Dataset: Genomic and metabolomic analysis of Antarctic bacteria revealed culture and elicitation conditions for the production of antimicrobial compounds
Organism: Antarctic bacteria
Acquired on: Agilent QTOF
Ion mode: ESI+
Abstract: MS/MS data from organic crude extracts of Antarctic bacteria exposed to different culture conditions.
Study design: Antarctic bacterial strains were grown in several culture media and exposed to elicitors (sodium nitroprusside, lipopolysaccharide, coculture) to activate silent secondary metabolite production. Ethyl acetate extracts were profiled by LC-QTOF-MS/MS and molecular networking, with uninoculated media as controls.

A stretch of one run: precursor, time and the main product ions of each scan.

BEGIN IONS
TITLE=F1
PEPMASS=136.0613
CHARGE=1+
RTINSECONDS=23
136.064 100
119.037 70
109.053 13
67.030 10
94.041 9
92.026 8
120.042 6
93.060 6
92.051 6
67.059 5
93.023 5
121.042 4
65.014 4
69.077 3
56.050 3
67.044 2
53.940 2
91.056 2
65.041 2
110.104 2
110.049 1
END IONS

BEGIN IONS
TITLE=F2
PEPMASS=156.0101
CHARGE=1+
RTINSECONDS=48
111.964 100
130.043 59
83.970 29
137.979 28
131.046 12
100.056 7
56.947 7
85.967 7
116.089 6
130.020 5
131.014 5
126.922 5
82.009 5
103.031 5
138.984 5
126.002 5
69.050 5
107.029 4
79.033 3
113.959 3
81.933 3
82.975 3
55.039 2
112.052 2
112.962 2
110.073 2
99.935 2
99.951 2
END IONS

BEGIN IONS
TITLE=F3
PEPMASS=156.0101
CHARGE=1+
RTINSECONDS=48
130.043 100
83.971 65
111.965 42
131.047 13
56.961 8
129.037 7
109.983 7
67.020 6
132.057 6
71.028 5
115.010 5
84.973 5
99.932 5
58.046 4
72.063 4
130.014 4
113.964 4
84.025 4
137.976 4
103.032 3
115.033 3
82.934 3
99.058 3
137.947 3
99.007 2
112.972 2
83.026 2
60.062 2
END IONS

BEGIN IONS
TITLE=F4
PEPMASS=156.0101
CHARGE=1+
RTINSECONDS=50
83.968 100
111.961 91
130.040 83
56.959 25
58.044 24
55.035 11
72.916 9
131.042 9
103.030 7
137.976 7
109.986 7
95.040 6
97.979 6
84.991 6
97.009 6
111.055 5
84.059 5
111.031 5
127.836 4
85.964 4
89.017 4
83.936 4
110.070 4
103.015 4
127.019 4
70.043 3
51.002 3
113.956 3
END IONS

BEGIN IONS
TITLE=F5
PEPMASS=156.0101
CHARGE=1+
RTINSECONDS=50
77.017 100
56.960 96
58.045 34
83.969 28
103.034 24
128.023 24
130.038 18
58.955 15
80.026 10
116.027 9
111.961 9
51.004 8
70.974 8
54.925 7
52.983 7
81.047 7
129.036 5
102.022 4
104.031 4
101.013 3
68.028 3
111.067 3
115.027 2
55.017 2
109.982 2
77.112 1
END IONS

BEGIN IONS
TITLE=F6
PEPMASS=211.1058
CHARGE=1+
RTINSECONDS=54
141.093 100
85.032 69
113.026 47
113.100 42
181.089 36
96.074 26
73.032 17
69.063 16
56.043 15
114.100 13
127.039 12
82.056 11
70.022 11
86.090 10
57.066 10
142.101 10
101.991 10
153.064 10
137.059 10
148.069 9
193.091 9
58.058 9
99.038 9
142.077 8
147.083 8
146.027 8
134.057 8
56.935 8
END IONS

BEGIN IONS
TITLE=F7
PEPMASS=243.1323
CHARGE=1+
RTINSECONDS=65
132.087 100
84.030 40
199.063 37
197.110 27
86.081 26
199.073 23
133.094 23
114.080 18
198.114 18
200.076 17
145.077 15
198.068 10
72.064 7
172.983 6
229.086 6
69.058 5
144.046 5
226.131 4
226.061 4
175.151 4
END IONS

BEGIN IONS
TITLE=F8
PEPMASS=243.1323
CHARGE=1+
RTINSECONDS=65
86.082 100
84.031 45
85.038 39
72.068 31
132.083 28
195.077 24
130.046 24
98.043 24
70.054 22
143.028 22
101.053 19
219.069 15
146.937 13
118.009 12
228.051 11
198.044 11
203.065 11
198.069 11
126.026 10
150.071 10
119.030 9
188.096 9
202.027 9
182.082 9
202.071 9
131.059 8
158.032 8
83.047 8
END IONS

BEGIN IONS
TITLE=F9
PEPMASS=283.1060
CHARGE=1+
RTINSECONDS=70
167.057 100
168.062 28
211.083 20
140.047 18
206.080 18
169.070 14
207.085 11
55.050 9
235.094 9
193.072 9
212.085 7
170.085 7
219.085 7
195.091 7
84.042 7
205.068 6
89.033 5
87.050 5
194.075 5
73.031 5
55.016 5
114.089 5
216.057 4
174.072 4
83.032 4
86.098 4
68.046 4
154.058 4
END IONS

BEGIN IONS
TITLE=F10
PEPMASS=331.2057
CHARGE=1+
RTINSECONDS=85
331.206 100
184.108 13
70.063 12
260.035 11
146.027 10
249.047 10
303.126 9
304.131 9
194.037 9
288.073 9
287.107 8
176.066 8
175.121 7
131.057 6
213.114 6
72.079 6
158.118 6
240.123 6
69.033 6
184.989 5
234.106 5
206.113 5
291.202 5
317.069 5
243.131 5
285.128 5
287.141 5
173.130 4
END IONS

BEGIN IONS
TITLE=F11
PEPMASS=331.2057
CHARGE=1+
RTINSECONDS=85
331.203 100
86.094 24
220.094 17
221.094 16
289.149 15
259.113 14
269.025 14
197.020 14
315.050 13
145.098 13
235.107 12
244.067 12
292.157 12
192.098 12
86.060 12
254.116 11
231.111 10
142.050 10
142.115 9
242.116 9
167.069 9
120.047 9
170.052 9
287.129 8
200.060 8
204.116 8
214.014 8
270.048 8
END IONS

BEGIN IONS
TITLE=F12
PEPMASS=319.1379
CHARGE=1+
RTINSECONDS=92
273.097 100
274.100 32
278.093 20
102.022 15
198.020 15
279.138 14
252.987 13
176.067 11
137.027 11
202.044 11
152.007 11
295.111 11
250.075 10
150.054 10
237.033 9
302.112 8
229.143 8
276.120 8
273.312 7
293.154 7
292.166 6
301.070 6
261.121 6
220.061 5
291.145 4
172.094 4
241.122 3
END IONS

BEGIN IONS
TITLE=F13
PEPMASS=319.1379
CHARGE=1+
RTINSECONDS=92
205.034 100
273.099 100
274.096 81
219.071 55
110.022 50
209.090 46
256.138 44
275.025 42
292.156 42
188.015 42
162.067 41
275.111 39
150.069 38
192.037 37
147.066 37
246.107 37
86.061 37
162.051 36
246.034 36
191.080 34
291.095 34
263.064 31
172.092 31
218.062 30
174.020 26
264.099 26
234.124 26
286.087 26
END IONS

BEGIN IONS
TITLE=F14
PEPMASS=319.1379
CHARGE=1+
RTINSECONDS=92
160.016 100
122.027 38
69.040 31
112.040 30
219.047 29
80.020 29
108.049 23
175.017 23
116.995 23
220.105 22
113.049 22
252.092 21
209.935 19
55.026 19
92.015 19
134.020 19
105.038 18
174.058 18
152.069 17
248.934 17
148.028 16
60.983 16
265.119 16
108.011 15
189.072 15
174.027 14
105.010 13
220.977 13
END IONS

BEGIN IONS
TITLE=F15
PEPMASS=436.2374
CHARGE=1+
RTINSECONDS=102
436.243 100
380.169 35
345.142 21
418.166 20
319.149 17
381.169 17
258.108 16
145.044 15
225.107 15
293.165 15
59.047 15
124.047 15
74.022 14
151.054 13
142.051 12
390.146 12
407.065 12
326.169 11
183.047 11
251.041 11
247.087 11
228.191 10
264.127 10
207.089 10
211.081 10
209.118 10
375.150 10
298.137 10
END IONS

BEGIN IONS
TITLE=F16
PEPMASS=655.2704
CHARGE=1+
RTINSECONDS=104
655.271 100
570.916 4
140.071 3
154.078 2
282.128 2
639.190 2
613.164 1
572.121 1
258.071 1
141.096 1
501.165 1
641.117 1
273.085 1
193.060 1
392.203 1
184.082 1
415.078 1
519.387 1
144.077 1
242.063 1
351.077 1
416.198 1
393.095 1
408.205 1
597.268 1
639.119 1
118.082 1
588.992 1
END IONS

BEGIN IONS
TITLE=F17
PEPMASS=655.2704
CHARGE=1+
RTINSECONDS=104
655.272 100
537.243 6
597.256 5
523.229 5
596.253 4
162.116 4
298.926 3
357.148 3
585.035 3
69.070 3
501.279 3
471.217 3
581.237 3
286.097 2
135.043 2
151.033 2
140.067 2
250.127 2
340.124 2
224.026 2
393.169 2
394.150 2
494.195 2
498.155 2
260.039 2
491.247 2
485.270 2
610.311 2
END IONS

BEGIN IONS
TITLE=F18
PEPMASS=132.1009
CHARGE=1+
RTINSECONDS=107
132.099 100
86.094 29
105.068 13
58.061 6
118.062 5
87.996 4
92.045 4
73.026 4
91.053 3
69.069 3
107.047 2
60.077 2
65.033 2
87.096 2
117.066 2
92.021 2
95.045 2
89.046 2
93.027 2
130.061 2
119.073 1
93.065 1
115.047 1
78.029 1
81.063 1
107.083 1
90.903 1
END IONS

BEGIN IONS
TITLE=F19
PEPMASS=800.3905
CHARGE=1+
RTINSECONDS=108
800.394 100
370.407 2
786.785 1
389.237 1
775.372 1
584.810 1
756.377 1
320.117 1
369.173 1
END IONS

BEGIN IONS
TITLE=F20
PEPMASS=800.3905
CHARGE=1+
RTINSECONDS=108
800.394 100
318.121 2
140.068 1
688.289 1
576.494 1
445.169 1
569.898 1
233.133 1
446.170 1
345.174 1
373.170 1
647.771 1
769.299 1
755.192 1
378.888 1
666.184 1
234.075 1
321.107 1
232.837 1
728.371 1
789.570 1
422.201 1
END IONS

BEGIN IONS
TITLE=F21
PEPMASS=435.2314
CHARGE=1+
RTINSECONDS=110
435.233 100
137.012 13
291.091 11
95.083 11
286.140 11
164.103 11
209.126 11
308.076 10
291.163 9
263.127 9
292.107 9
209.161 9
195.114 9
362.118 8
308.118 8
337.159 7
245.062 7
317.172 7
169.116 7
276.077 7
194.117 6
362.163 6
174.998 6
256.097 6
107.085 6
377.161 6
147.115 5
303.141 5
END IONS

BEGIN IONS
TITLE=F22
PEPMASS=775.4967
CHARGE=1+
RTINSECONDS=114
775.503 100
376.083 4
457.108 2
616.453 2
60.887 2
406.146 1
138.052 1
742.627 1
391.316 1
490.332 1
349.158 1
287.129 1
320.025 1
754.509 1
425.241 1
468.202 1
769.693 1
733.336 1
759.282 1
504.244 1
END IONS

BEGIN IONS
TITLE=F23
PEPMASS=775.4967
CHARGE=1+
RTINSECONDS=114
775.504 100
293.681 5
177.109 4
133.092 3
202.037 3
719.490 3
688.252 3
421.070 3
175.132 3
563.500 2
773.487 2
462.057 2
750.387 2
382.101 2
248.087 2
402.134 2
611.040 2
739.302 2
673.114 1
739.056 1
659.245 1
640.296 1
489.347 1
452.149 1
512.184 1
351.136 1
504.298 1
550.680 1
END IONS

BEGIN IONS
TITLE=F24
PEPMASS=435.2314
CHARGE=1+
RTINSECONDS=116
435.234 100
352.148 7
279.071 4
57.034 4
149.022 4
390.139 4
256.102 4
420.200 3
399.324 3
306.129 3
306.101 3
418.137 3
251.173 3
417.157 2
296.122 2
210.142 2
203.119 2
159.135 2
363.032 2
403.071 2
432.695 2
322.068 2
310.107 2
275.198 1
157.124 1
214.100 1
317.141 1
END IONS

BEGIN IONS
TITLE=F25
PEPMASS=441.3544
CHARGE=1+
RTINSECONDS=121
441.352 100
423.339 65
377.334 65
378.332 30
395.341 23
405.331 19
127.107 14
424.345 13
359.324 12
425.344 11
396.354 10
406.338 9
57.064 9
331.321 9
135.110 8
184.093 8
128.107 8
176.143 7
247.239 7
423.263 7
99.040 7
211.167 6
225.183 6
105.061 6
332.332 6
163.140 6
379.349 5
235.247 5
END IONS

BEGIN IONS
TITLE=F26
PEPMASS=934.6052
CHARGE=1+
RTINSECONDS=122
934.612 100
907.642 1
929.496 1
894.419 1
573.333 1
END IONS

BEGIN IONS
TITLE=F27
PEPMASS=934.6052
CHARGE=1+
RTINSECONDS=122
934.611 100
757.097 1
420.298 1
168.024 1
502.181 1
690.945 1
558.209 1
END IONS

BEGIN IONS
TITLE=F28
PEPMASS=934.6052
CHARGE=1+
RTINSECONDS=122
934.611 100
906.622 2
907.596 1
376.279 1
793.540 1
493.170 1
438.247 1
884.611 1
END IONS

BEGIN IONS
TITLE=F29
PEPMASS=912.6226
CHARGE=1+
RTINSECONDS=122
912.626 100
799.521 3
481.200 2
748.546 2
710.486 1
488.592 1
558.347 1
813.593 1
248.022 1
445.290 1
891.072 1
642.443 1
555.369 1
876.823 1
679.053 1
564.632 1
END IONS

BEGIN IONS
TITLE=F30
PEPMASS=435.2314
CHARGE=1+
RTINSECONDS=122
435.231 100
418.009 1
360.878 1
END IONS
